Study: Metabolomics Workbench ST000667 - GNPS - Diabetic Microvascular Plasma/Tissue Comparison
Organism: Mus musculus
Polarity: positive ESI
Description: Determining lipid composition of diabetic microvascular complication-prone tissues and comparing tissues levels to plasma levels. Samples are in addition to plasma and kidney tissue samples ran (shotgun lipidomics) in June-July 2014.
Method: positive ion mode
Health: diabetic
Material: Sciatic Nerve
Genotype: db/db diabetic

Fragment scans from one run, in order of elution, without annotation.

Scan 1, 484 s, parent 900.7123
peak_mz: 184.0736,589.4811,601.5189,627.4547,715.6544,842.6596,883.7007,900.7051
Int.: 0.076,0.025,0.021,0.024,0.158,1.000,0.084,0.424

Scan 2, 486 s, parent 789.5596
peak_mz: 116.9655,184.0726,195.0356,284.2940,285.3016,339.2837,340.2965,341.3604,592.5697,603.5225,604.5265,607.6157,608.6195,609.6249,610.5834,624.6206,625.6271,626.6301,627.6350,647.5822,647.6089,648.5969
Int.: 0.030,0.216,0.475,0.032,0.040,0.038,0.028,0.026,0.101,0.046,0.140,0.201,0.219,0.461,0.032,0.055,0.209,0.392,0.492,0.041,0.047,1.000

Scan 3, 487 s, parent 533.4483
peak_mz: 59.0625,179.1081,263.1654
Int.: 0.093,1.000,0.197

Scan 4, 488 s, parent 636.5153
peak_mz: 59.0655,264.2682,282.2822,601.5051,601.5276,618.6097
Int.: 0.038,0.397,0.027,0.020,0.100,1.000

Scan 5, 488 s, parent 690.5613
peak_mz: 261.2245,263.2385,342.3085,388.2908,389.2919,391.2848,393.3008,395.3155,407.3179,419.3203,421.3312,421.3485,525.4744,571.4693,571.4847,575.5256,585.4942,599.5019,655.5415,673.5471,688.3427,690.5644
Int.: 0.023,0.023,0.038,0.008,0.008,0.064,0.363,0.089,0.014,0.031,0.031,0.011,0.014,0.019,0.016,0.008,0.011,0.205,0.035,0.142,0.009,1.000

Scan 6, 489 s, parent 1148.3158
peak_mz: 355.0719,357.0752,371.1060,372.1054,429.0881,431.0931,445.1226,446.1241,447.1292,505.1004,778.5956,818.6736,825.6339,825.6856,826.1531,826.1812,837.6722,838.1549,838.6964,1113.2657,1113.2961,1148.3116
Int.: 0.165,0.054,0.186,0.028,0.114,0.063,0.078,0.094,0.033,0.028,0.044,0.054,0.045,0.079,0.366,0.106,0.589,0.027,0.183,0.084,0.060,1.000

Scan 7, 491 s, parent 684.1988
peak_mz: 73.0479,147.0645,149.0439,207.0330,221.0856,223.0674,225.0428,265.0165,266.9951,281.0513,295.1007,341.0159,355.0706,359.0276,379.2916,400.9789,429.0877,474.9914,489.0475,667.1645,681.9963,684.1973
Int.: 0.018,0.010,0.008,0.023,0.091,0.008,0.015,0.008,0.031,0.051,0.018,0.168,0.107,0.052,0.012,0.007,0.267,0.007,0.013,0.008,0.008,1.000

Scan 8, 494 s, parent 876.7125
peak_mz: 184.0737,504.3487,562.4220,603.5251,661.6101,687.6076,688.6273,689.6393,690.6529,691.6520,693.4811,706.4976,735.6208,735.6706,817.6156,818.6625,871.6910,873.7114
Int.: 0.141,0.100,0.054,0.020,0.027,0.032,0.022,0.099,0.189,0.960,0.022,0.049,0.067,0.045,0.035,1.000,0.024,0.073

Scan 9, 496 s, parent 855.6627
peak_mz: 184.0735,264.2684,265.2732,645.6349,656.6359,657.6328,659.6496,674.6404,675.6437,683.5936,693.6525,807.5824,836.6924,837.6974,844.6757,845.6823,847.6792,855.6602
Int.: 0.062,0.052,0.035,0.052,0.054,0.261,0.034,0.056,0.311,0.037,0.036,0.064,0.021,1.000,0.517,0.021,0.021,0.335

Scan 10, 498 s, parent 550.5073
peak_mz: 107.0505,108.0531,149.0595,150.0629,151.0652,163.1117,164.1161,167.0715,168.0750,169.0770,205.1220,206.1273,219.1741,419.3523,420.3562,421.3580,475.4156,476.4170,477.4206,533.4775,533.5160,550.5107
Int.: 0.141,0.082,0.304,0.200,0.043,0.044,0.045,0.161,0.114,0.041,0.021,0.030,0.025,0.061,0.452,0.694,0.033,0.363,1.000,0.120,0.020,0.734

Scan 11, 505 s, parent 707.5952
peak_mz: 59.0635,184.0763,264.2698,409.3294,707.5894
Int.: 0.203,0.025,0.122,0.037,1.000

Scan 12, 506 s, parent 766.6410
peak_mz: 467.3710,467.4114,469.3294,482.2658,493.3847,577.5198,599.4857,749.6125,766.6524
Int.: 0.300,0.014,0.016,0.015,0.545,0.282,0.028,0.045,1.000

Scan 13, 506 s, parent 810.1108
peak_mz: 59.0635,264.2678,494.4053,510.4083,517.4197,520.4579,661.6146,774.6531,792.6884
Int.: 0.039,0.025,0.191,0.053,0.035,0.125,1.000,0.087,0.176

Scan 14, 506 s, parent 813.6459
peak_mz: 264.2683,265.2715,282.2789,603.6235,614.6197,615.6239,617.6389,632.6322,633.6343,651.6452,794.6827,795.6841
Int.: 0.157,0.110,0.027,0.030,0.037,0.180,0.032,0.122,0.529,0.079,0.049,1.000

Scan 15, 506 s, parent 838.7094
peak_mz: 264.2690,292.2999,628.6314,640.6361,642.6538,658.6454,676.6567,820.6985,834.6769,838.7047
Int.: 0.173,0.022,0.022,0.132,0.024,0.430,0.050,1.000,0.068,0.569

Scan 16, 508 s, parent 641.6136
peak_mz: 339.2876,340.2927,341.3047,342.3078,606.5523,624.5564
Int.: 0.302,0.328,0.305,0.377,1.000,0.081

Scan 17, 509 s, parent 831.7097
peak_mz: 184.0739,185.0784,195.0370,264.2704,265.2720,616.6346,633.6231,633.6462,634.6468,650.6428,651.6428,652.6585,668.6512,669.6558,688.6342,689.6409,690.6406,771.5817,796.6845,813.6996,814.7111,831.7089
Int.: 0.119,0.014,0.044,0.010,0.012,0.015,0.016,0.015,0.076,0.033,0.273,0.126,0.064,0.395,0.015,0.015,0.059,0.009,0.103,0.016,0.198,1.000

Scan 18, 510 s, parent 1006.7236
peak_mz: 195.0379,330.2760,331.2899,535.3185,562.5276,614.6255,632.6156,638.4059,652.4280,794.6880,812.6913,831.5851,843.5928,870.6870,870.7227,902.6397,902.6797,920.6630,948.7346,962.7220,989.7753,1006.7313
Int.: 0.253,0.123,0.085,0.378,0.121,0.105,0.192,0.381,0.087,0.265,0.406,0.232,0.222,0.400,0.075,0.147,0.166,0.077,1.000,0.079,0.208,0.996

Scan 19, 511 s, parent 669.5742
peak_mz: 59.0636,195.0346,634.5944,651.6356,651.6641
Int.: 1.000,0.068,0.183,0.186,0.495

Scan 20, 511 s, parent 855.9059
peak_mz: 184.0742,262.2546,492.3694,504.3360,640.6365,657.6284,658.6395,675.6271,676.6538,713.6404,714.6408,820.6944,837.6927,838.7034,852.6617
Int.: 0.191,0.040,0.045,0.026,0.043,0.022,0.140,0.027,0.036,0.041,1.000,0.358,0.099,0.247,0.040

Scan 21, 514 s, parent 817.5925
peak_mz: 195.0362,636.6560,637.6570,653.6602,654.6660,655.6677,675.6263,676.6296
Int.: 0.025,0.027,0.036,0.024,0.042,0.054,0.104,1.000

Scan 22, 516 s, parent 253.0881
peak_mz: 59.0635,88.9379,114.9522,116.9689,134.9789,152.9893,195.0369,253.0902
Int.: 0.371,0.030,0.037,0.819,0.075,0.025,1.000,0.129

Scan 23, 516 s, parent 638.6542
peak_mz: 59.0625,339.2866,339.2997,603.5097,603.5355,638.6542
Int.: 0.249,0.262,0.072,0.032,0.492,1.000

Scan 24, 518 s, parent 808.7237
peak_mz: 252.2685,264.2686,278.2841,282.2808,521.4529,549.4835,577.4999,616.6307,628.6351,630.6585,646.6462,646.6719,667.5956,765.5714,790.6363
Int.: 0.076,1.000,0.069,0.079,0.044,0.047,0.043,0.079,0.632,0.121,0.208,0.059,0.044,0.155,0.048

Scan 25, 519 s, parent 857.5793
peak_mz: 184.0743,280.2972,292.2949,292.3100,293.3012,310.3119,646.6511,647.6370,658.6413,659.6511,661.6584,676.6398,676.6637,677.6589,678.6564,695.6805,716.6544,762.5025,838.7129,839.7144,840.7159,849.6843
Int.: 0.052,0.022,0.060,0.032,0.076,0.047,0.051,0.091,0.086,0.394,0.082,0.052,0.034,0.407,0.024,0.053,0.021,0.022,0.108,1.000,0.035,0.039

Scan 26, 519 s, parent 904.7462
peak_mz: 184.0714,491.3708,504.3433,575.5026,577.5074,589.4857,590.4542,591.4955,605.4614,607.4954,613.4778,631.4919,720.4810,763.6464,763.6638,846.6879,851.7060,869.7063,869.7357,872.7138,887.7366,898.7224
Int.: 0.128,0.035,0.033,0.079,0.028,0.027,0.024,0.053,0.024,0.029,0.061,0.065,0.021,0.030,0.040,1.000,0.043,0.059,0.024,0.023,0.037,0.169

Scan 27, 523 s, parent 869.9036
peak_mz: 184.0738,185.0759,207.9964,504.3580,575.5083,613.4777,684.6000,686.5967,726.6363,728.6574,728.6819,807.6024,844.6804,844.7204,846.6874,848.7070,851.7255,865.7019,866.6385,866.6744,866.7386,866.9979
Int.: 1.000,0.102,0.078,0.081,0.108,0.134,0.354,0.071,0.097,0.219,0.049,0.077,0.341,0.157,0.079,0.131,0.211,0.133,0.080,0.177,0.159,0.053

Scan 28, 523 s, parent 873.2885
peak_mz: 86.0982,125.0005,184.0736,185.0761,608.4631,869.9005
Int.: 0.026,0.056,1.000,0.029,0.028,0.060

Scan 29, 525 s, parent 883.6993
peak_mz: 184.0734,689.6428,711.6253,835.6145,872.7074,873.7122,883.6969
Int.: 0.112,0.023,0.067,0.129,1.000,0.035,0.133

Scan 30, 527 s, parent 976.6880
peak_mz: 711.6168,835.6156,894.6855,976.6918
Int.: 0.039,0.108,0.776,1.000
